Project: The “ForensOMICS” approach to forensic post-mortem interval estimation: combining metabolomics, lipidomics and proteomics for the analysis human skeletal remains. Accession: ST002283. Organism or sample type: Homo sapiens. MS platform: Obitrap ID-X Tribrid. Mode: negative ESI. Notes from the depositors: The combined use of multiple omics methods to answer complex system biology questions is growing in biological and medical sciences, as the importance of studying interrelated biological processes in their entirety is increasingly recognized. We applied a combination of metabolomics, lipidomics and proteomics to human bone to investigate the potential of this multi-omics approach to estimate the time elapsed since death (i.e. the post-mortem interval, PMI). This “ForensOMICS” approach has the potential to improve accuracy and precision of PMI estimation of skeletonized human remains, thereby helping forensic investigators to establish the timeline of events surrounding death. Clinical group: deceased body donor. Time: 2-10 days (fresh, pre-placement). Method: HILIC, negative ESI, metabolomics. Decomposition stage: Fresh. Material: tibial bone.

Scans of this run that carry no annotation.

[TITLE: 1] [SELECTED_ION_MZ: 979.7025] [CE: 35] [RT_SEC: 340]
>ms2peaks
99.093(50.7)
118.104(55.2)
148.091(63.7)
166.146(75.2)
171.880(69.2)
237.727(77.9)
372.781(83.1)
603.937(84.5)
808.521(87.8)
944.200(100.0)
//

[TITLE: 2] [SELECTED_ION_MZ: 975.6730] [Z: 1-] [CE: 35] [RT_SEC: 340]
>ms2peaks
110.106(52.5)
124.833(55.8)
135.970(62.3)
143.083(61.3)
159.901(75.4)
170.067(67.8)
177.997(85.9)
205.087(73.5)
234.837(79.7)
479.788(80.7)
565.368(92.4)
709.744(96.2)
825.293(100.0)
880.264(99.6)
//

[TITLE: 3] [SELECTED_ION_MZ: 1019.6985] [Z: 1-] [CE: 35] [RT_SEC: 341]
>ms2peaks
101.102(30.4)
109.084(38.4)
112.040(36.0)
120.064(33.8)
158.027(43.3)
225.935(54.9)
228.204(51.2)
281.247(100.0)
305.239(61.0)
345.081(56.2)
477.303(66.5)
527.363(65.1)
613.812(56.1)
1005.794(67.5)
//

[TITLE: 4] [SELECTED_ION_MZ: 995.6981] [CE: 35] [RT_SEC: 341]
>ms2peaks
100.933(64.7)
115.876(52.4)
199.896(76.6)
211.173(79.5)
231.784(80.0)
255.232(100.0)
263.859(81.6)
312.883(82.4)
370.776(75.2)
395.314(81.6)
516.031(85.5)
691.133(81.0)
857.852(87.4)
952.869(95.8)
//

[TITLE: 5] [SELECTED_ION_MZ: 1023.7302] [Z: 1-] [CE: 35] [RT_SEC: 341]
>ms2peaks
124.876(55.5)
132.133(66.1)
136.866(62.7)
156.053(69.5)
176.156(89.7)
193.141(95.4)
261.808(92.3)
281.249(91.7)
295.225(100.0)
370.014(92.1)
436.687(82.0)
439.513(89.4)
841.067(98.4)
855.944(84.8)
//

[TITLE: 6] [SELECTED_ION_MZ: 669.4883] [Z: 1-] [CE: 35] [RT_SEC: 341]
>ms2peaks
79.112(73.2)
105.030(67.9)
140.991(94.2)
287.145(81.0)
340.111(100.0)
354.936(93.8)
486.959(79.2)
//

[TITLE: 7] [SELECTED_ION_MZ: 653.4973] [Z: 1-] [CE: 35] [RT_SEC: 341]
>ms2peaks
100.933(84.6)
105.036(93.1)
107.118(91.9)
124.943(96.0)
165.140(88.1)
284.023(97.4)
285.316(100.0)
315.351(93.6)
337.296(91.9)
435.998(87.6)
//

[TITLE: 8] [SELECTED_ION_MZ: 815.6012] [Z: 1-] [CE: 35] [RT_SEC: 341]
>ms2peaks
179.107(13.9)
197.117(21.7)
237.068(5.6)
253.216(13.3)
255.231(9.8)
279.232(7.8)
281.247(8.5)
303.322(5.8)
315.145(5.9)
466.118(5.6)
535.005(5.7)
616.013(5.3)
759.135(5.5)
815.601(100.0)
//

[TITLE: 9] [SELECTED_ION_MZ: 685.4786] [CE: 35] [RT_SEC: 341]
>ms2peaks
83.104(26.7)
112.985(43.5)
176.125(35.5)
198.047(25.2)
223.881(26.8)
229.900(28.1)
451.430(30.9)
507.319(100.0)
508.151(26.6)
539.809(24.7)
//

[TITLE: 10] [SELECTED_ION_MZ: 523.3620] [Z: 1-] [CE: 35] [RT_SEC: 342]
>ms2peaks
85.072(69.6)
96.931(79.0)
112.985(88.3)
115.997(74.2)
118.919(100.0)
131.901(81.1)
190.785(79.0)
219.788(77.6)
235.101(77.4)
//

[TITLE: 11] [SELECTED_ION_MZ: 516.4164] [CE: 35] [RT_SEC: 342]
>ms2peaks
117.121(85.8)
124.904(94.2)
151.087(95.3)
196.959(85.2)
280.078(87.5)
464.754(100.0)
//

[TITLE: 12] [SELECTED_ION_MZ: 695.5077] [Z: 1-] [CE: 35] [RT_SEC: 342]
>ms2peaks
177.786(63.6)
206.967(75.3)
276.917(54.8)
281.247(100.0)
293.212(51.6)
358.130(51.7)
571.891(57.9)
//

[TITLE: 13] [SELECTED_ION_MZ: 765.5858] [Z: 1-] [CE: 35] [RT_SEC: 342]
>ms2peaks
155.107(16.7)
171.102(6.4)
199.097(8.0)
227.200(6.7)
251.806(4.4)
253.215(9.1)
255.232(7.7)
281.247(7.8)
291.143(5.6)
627.521(7.0)
629.521(13.5)
719.376(9.0)
719.571(21.4)
765.584(100.0)
//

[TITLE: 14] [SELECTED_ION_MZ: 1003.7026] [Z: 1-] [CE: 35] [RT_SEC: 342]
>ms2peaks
107.054(64.9)
124.864(83.2)
134.165(65.2)
171.986(74.3)
225.056(84.4)
275.886(89.9)
369.232(93.2)
546.361(100.0)
683.835(98.8)
709.795(97.0)
//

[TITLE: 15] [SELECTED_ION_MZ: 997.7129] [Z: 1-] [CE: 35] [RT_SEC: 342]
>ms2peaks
122.944(26.6)
127.905(26.8)
127.923(24.1)
216.039(38.0)
226.901(37.5)
255.231(100.0)
303.880(42.5)
456.943(39.8)
576.057(41.8)
//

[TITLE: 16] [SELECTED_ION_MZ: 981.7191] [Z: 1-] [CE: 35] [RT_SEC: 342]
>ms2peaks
118.081(50.4)
217.758(77.2)
230.996(70.7)
305.171(77.0)
329.231(100.0)
427.317(81.6)
715.502(87.2)
//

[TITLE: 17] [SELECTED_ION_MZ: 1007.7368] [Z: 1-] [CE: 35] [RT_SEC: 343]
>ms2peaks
108.886(49.9)
281.248(100.0)
395.079(97.4)
395.475(88.6)
430.866(86.0)
673.732(85.2)
813.456(96.6)
926.423(86.8)
//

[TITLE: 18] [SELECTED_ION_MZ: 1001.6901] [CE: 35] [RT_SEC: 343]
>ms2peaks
124.890(60.6)
125.866(57.2)
125.961(69.4)
257.858(84.1)
332.002(88.9)
376.324(92.3)
446.498(92.8)
686.967(94.7)
763.793(95.0)
968.399(100.0)
//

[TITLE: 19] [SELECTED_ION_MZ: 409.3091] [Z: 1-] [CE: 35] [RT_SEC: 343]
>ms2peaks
69.609(4.1)
71.290(4.4)
107.011(6.1)
124.817(4.2)
126.418(4.6)
173.402(28.0)
173.412(16.5)
255.551(4.0)
409.309(100.0)
//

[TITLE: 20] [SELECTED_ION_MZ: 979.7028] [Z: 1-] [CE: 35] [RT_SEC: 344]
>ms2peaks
163.093(61.6)
170.105(62.8)
176.983(65.2)
178.079(71.4)
214.975(76.0)
240.172(72.0)
247.310(70.2)
255.234(85.2)
278.034(79.2)
281.248(100.0)
325.836(70.4)
603.880(88.5)
642.398(86.6)
702.509(72.9)
//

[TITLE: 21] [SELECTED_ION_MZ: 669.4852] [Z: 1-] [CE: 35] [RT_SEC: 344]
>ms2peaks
90.909(99.5)
104.134(79.2)
133.084(84.7)
237.933(86.7)
240.101(100.0)
254.822(88.0)
394.688(98.3)
//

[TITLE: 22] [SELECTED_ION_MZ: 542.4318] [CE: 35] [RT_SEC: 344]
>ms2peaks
96.118(100.0)
104.113(59.5)
107.098(53.9)
107.102(68.6)
124.918(62.6)
135.843(53.3)
269.137(63.4)
280.764(62.6)
426.653(54.1)
453.818(59.9)
//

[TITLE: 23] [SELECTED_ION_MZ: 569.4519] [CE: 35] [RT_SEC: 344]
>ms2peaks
111.020(5.3)
204.791(5.8)
387.856(5.5)
391.232(100.0)
523.329(57.1)
//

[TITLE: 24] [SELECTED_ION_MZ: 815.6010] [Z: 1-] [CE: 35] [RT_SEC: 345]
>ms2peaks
95.964(4.9)
107.061(5.2)
114.939(5.1)
124.878(5.5)
179.107(20.3)
197.117(9.5)
253.216(10.8)
255.231(14.9)
260.186(8.3)
276.941(6.6)
279.231(20.4)
281.247(11.6)
546.252(8.6)
815.601(100.0)
//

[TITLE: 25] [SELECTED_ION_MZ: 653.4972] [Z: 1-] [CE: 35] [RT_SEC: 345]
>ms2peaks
85.030(51.7)
97.065(100.0)
101.119(52.3)
104.946(60.7)
107.029(65.2)
134.078(54.2)
180.785(57.8)
363.942(56.1)
389.843(52.1)
407.088(53.4)
//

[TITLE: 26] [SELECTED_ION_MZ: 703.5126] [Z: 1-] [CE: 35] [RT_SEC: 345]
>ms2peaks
85.017(19.8)
96.954(21.1)
113.021(31.5)
113.025(100.0)
114.099(25.1)
286.756(21.4)
305.931(22.8)
375.673(24.5)
378.351(24.8)
466.279(21.4)
494.093(21.4)
519.965(22.1)
703.515(34.7)
//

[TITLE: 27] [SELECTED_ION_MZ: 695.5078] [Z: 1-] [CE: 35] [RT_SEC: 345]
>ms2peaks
107.027(70.2)
124.835(80.7)
148.004(63.1)
174.975(59.8)
181.972(73.8)
190.867(67.6)
215.127(64.0)
281.246(100.0)
391.148(59.9)
517.345(67.7)
562.842(74.3)
//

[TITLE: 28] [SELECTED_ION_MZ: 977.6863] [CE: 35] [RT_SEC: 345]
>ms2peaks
119.965(57.0)
122.016(55.7)
130.907(57.5)
172.213(68.8)
180.218(84.8)
246.291(70.5)
255.232(85.9)
282.995(71.5)
313.802(64.1)
318.000(79.5)
398.956(71.7)
409.863(86.4)
518.137(93.7)
719.572(100.0)
//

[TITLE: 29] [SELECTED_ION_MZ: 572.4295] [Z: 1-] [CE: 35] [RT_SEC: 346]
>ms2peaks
100.994(31.3)
107.041(31.3)
109.034(29.4)
124.847(28.4)
133.891(32.9)
200.215(34.8)
233.153(99.4)
234.157(100.0)
235.161(37.5)
351.196(30.5)
365.408(30.6)
//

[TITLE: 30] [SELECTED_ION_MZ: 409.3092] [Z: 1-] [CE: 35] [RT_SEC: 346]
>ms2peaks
68.448(2.8)
69.718(3.4)
71.239(2.9)
88.785(3.3)
100.850(3.4)
101.350(2.9)
120.646(2.9)
142.552(3.4)
173.401(15.9)
173.411(15.0)
239.354(2.9)
409.309(100.0)
//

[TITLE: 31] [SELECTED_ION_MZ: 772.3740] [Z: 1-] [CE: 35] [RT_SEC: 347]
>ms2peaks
100.933(44.4)
115.920(26.0)
158.975(66.4)
216.913(10.6)
220.083(10.9)
236.773(11.8)
278.087(11.6)
279.188(15.4)
462.285(86.4)
574.390(12.3)
594.381(100.0)
611.667(13.0)
668.077(16.9)
726.478(54.5)
//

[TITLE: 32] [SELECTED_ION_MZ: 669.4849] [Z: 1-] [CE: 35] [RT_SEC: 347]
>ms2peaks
80.876(99.3)
81.069(83.9)
109.894(77.6)
112.985(100.0)
121.135(89.3)
218.833(85.6)
297.686(90.3)
355.816(91.4)
495.233(89.5)
//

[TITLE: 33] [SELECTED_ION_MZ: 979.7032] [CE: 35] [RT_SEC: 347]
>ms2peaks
98.864(56.8)
112.849(71.2)
158.967(78.7)
164.028(84.3)
207.001(83.5)
277.697(100.0)
328.205(97.7)
402.128(98.6)
//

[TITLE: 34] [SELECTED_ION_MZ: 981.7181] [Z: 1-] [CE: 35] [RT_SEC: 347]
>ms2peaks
107.133(51.4)
176.123(85.7)
184.049(72.3)
461.239(87.4)
462.202(100.0)
624.691(99.5)
679.051(94.0)
//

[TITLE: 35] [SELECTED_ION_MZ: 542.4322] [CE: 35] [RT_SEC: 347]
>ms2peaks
80.873(92.1)
227.138(100.0)
316.889(91.9)
324.939(97.9)
336.089(89.6)
//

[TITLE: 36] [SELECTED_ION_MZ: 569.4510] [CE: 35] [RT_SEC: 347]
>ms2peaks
107.127(6.2)
107.131(5.7)
155.985(5.5)
232.811(5.9)
391.233(100.0)
523.329(40.2)
//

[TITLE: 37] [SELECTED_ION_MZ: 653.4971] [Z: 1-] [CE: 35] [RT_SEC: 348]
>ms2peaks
97.065(100.0)
107.082(64.3)
117.953(51.2)
229.753(58.7)
319.946(66.7)
324.244(61.2)
463.410(72.1)
//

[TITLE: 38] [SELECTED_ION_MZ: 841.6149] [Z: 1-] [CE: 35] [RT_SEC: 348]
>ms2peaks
107.047(5.0)
179.107(10.5)
197.117(9.9)
279.231(19.1)
281.247(15.5)
354.771(7.4)
354.798(7.8)
429.364(7.9)
539.432(7.8)
719.838(8.2)
764.246(7.6)
795.560(19.3)
799.601(8.3)
841.615(100.0)
//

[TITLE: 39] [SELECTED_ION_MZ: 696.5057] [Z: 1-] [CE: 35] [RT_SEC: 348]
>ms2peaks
82.930(15.7)
95.182(16.6)
98.617(15.5)
147.280(20.8)
147.289(17.7)
147.298(39.5)
147.307(60.6)
147.317(50.5)
147.326(30.9)
147.335(18.9)
156.604(14.4)
173.409(100.0)
205.355(14.8)
650.451(14.5)
//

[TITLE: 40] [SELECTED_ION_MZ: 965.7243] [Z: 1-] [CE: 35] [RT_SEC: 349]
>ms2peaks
115.920(60.3)
123.022(55.5)
176.924(63.3)
185.024(64.4)
221.891(78.0)
248.297(72.5)
251.250(79.6)
255.207(81.5)
256.907(77.0)
346.096(88.9)
454.065(97.5)
706.945(100.0)
963.145(83.3)
//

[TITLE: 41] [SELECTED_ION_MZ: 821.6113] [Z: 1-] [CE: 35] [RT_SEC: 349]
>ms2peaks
100.012(3.1)
100.980(3.2)
107.980(3.4)
116.140(3.6)
171.899(4.8)
177.991(4.5)
189.114(4.8)
235.845(6.2)
421.092(7.1)
743.240(6.2)
821.611(100.0)
//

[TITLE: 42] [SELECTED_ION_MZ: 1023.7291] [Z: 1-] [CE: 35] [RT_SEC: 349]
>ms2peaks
113.137(29.6)
212.166(46.9)
281.247(100.0)
394.442(45.6)
801.829(54.5)
805.687(50.7)
//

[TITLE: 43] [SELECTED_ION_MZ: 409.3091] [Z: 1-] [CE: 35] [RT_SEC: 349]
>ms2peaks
87.068(13.4)
107.013(12.2)
115.142(11.2)
161.997(12.3)
169.213(12.3)
315.200(11.3)
380.976(12.9)
409.309(100.0)
//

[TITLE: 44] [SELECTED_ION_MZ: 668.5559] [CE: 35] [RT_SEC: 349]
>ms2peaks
112.985(86.0)
124.874(91.4)
264.894(100.0)
295.051(87.6)
340.268(79.8)
362.976(92.2)
400.682(90.0)
403.039(97.4)
404.071(89.1)
//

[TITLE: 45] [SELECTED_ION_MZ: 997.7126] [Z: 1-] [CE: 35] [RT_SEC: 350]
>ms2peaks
112.984(28.8)
147.929(37.5)
177.853(36.0)
185.904(34.5)
200.835(42.7)
208.221(38.3)
255.231(100.0)
256.015(41.3)
274.322(39.6)
293.210(70.8)
557.048(49.7)
586.878(42.1)
730.457(48.6)
828.348(49.0)
//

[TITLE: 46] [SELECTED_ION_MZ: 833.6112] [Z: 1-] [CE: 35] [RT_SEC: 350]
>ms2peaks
208.851(12.7)
209.938(13.6)
215.127(20.1)
217.205(14.9)
253.216(21.7)
255.231(20.9)
265.744(14.2)
269.803(15.3)
281.247(51.6)
282.900(15.9)
395.356(13.1)
711.233(18.1)
787.453(19.3)
833.613(100.0)
//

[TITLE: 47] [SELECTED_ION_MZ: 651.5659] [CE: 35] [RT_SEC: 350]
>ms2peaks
106.550(11.0)
117.624(9.7)
129.784(11.7)
132.463(10.4)
173.400(35.3)
173.410(100.0)
191.822(10.8)
333.803(11.0)
396.393(13.5)
//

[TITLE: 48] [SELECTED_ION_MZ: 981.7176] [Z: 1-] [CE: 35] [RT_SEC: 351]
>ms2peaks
121.129(37.8)
124.842(41.5)
129.900(39.9)
131.845(39.4)
156.191(42.6)
157.828(48.5)
185.960(50.0)
255.232(100.0)
268.955(52.3)
323.013(55.3)
324.335(61.6)
593.291(56.1)
861.450(71.6)
879.124(62.0)
//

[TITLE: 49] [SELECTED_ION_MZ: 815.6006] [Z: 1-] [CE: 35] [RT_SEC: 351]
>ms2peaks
133.150(4.0)
144.979(4.8)
179.106(11.0)
188.076(4.9)
197.117(8.9)
216.979(5.0)
236.217(5.0)
253.216(18.2)
281.247(20.0)
284.738(6.3)
310.960(5.6)
363.033(6.4)
552.826(5.8)
815.601(100.0)
//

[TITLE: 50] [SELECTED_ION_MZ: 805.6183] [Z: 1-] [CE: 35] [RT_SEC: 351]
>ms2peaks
197.117(34.7)
218.254(28.3)
221.241(28.9)
227.201(31.0)
253.216(62.8)
255.231(58.6)
257.229(30.2)
281.247(76.0)
354.953(33.3)
628.524(45.6)
629.521(100.0)
761.421(90.6)
761.614(63.0)
789.586(31.2)
//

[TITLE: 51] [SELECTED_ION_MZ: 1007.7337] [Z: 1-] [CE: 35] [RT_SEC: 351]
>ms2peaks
117.954(58.0)
132.951(66.0)
134.096(57.8)
171.217(88.2)
470.326(91.3)
576.919(100.0)
635.885(89.0)
//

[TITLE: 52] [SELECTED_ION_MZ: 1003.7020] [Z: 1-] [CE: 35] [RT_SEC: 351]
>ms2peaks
222.925(64.6)
229.263(71.0)
392.088(87.8)
393.662(89.1)
441.019(100.0)
718.322(83.7)
885.561(87.6)
985.197(92.9)
//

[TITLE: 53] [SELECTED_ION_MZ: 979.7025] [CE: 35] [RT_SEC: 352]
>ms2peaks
101.903(43.8)
105.893(49.4)
124.905(48.1)
255.231(100.0)
265.015(65.0)
410.894(98.9)
668.108(72.0)
975.892(87.7)
//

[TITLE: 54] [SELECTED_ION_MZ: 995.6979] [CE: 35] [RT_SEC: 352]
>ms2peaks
100.118(59.9)
135.847(57.8)
146.836(56.1)
147.189(57.3)
211.116(81.0)
250.226(73.8)
255.232(100.0)
289.826(79.9)
669.910(90.5)
811.490(80.8)
//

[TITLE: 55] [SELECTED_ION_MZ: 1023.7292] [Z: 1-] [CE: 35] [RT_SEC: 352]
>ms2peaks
230.004(32.0)
235.022(45.7)
252.906(34.0)
281.248(100.0)
294.091(42.7)
309.206(43.9)
367.222(39.3)
415.329(43.0)
500.565(37.0)
632.636(43.2)
671.150(34.7)
673.604(45.3)
843.904(38.6)
936.895(44.6)
//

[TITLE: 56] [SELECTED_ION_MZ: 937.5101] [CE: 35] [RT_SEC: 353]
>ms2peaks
98.048(30.7)
107.043(27.4)
112.985(100.0)
118.018(30.5)
124.859(41.8)
140.931(35.5)
152.003(34.4)
170.061(43.7)
176.951(43.9)
291.882(51.6)
304.352(46.0)
598.995(57.4)
//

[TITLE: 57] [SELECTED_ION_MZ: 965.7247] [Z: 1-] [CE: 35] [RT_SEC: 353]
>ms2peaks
103.849(53.8)
106.998(51.3)
121.110(59.2)
127.925(67.4)
151.817(62.9)
157.010(64.7)
157.978(66.7)
208.923(82.8)
263.987(89.4)
271.133(77.7)
312.875(88.3)
353.271(100.0)
600.660(84.7)
953.229(95.4)
//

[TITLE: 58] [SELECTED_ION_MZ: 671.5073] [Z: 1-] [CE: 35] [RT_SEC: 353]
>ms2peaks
79.052(69.4)
94.065(71.8)
115.095(67.2)
178.173(88.2)
221.082(82.2)
254.941(86.0)
269.841(77.2)
332.867(100.0)
412.121(82.7)
470.847(76.8)
532.287(88.8)
659.470(85.1)
//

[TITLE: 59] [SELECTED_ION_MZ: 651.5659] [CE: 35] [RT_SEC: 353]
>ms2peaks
162.911(69.4)
165.192(84.6)
208.760(78.5)
233.857(76.5)
330.406(75.9)
617.649(76.0)
621.395(100.0)
//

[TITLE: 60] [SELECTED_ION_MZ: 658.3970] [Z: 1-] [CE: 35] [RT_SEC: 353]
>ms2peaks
89.027(13.4)
90.881(12.4)
106.933(12.1)
136.984(11.6)
190.172(15.1)
263.074(13.0)
480.297(31.3)
481.297(27.0)
482.297(99.6)
614.394(100.0)
//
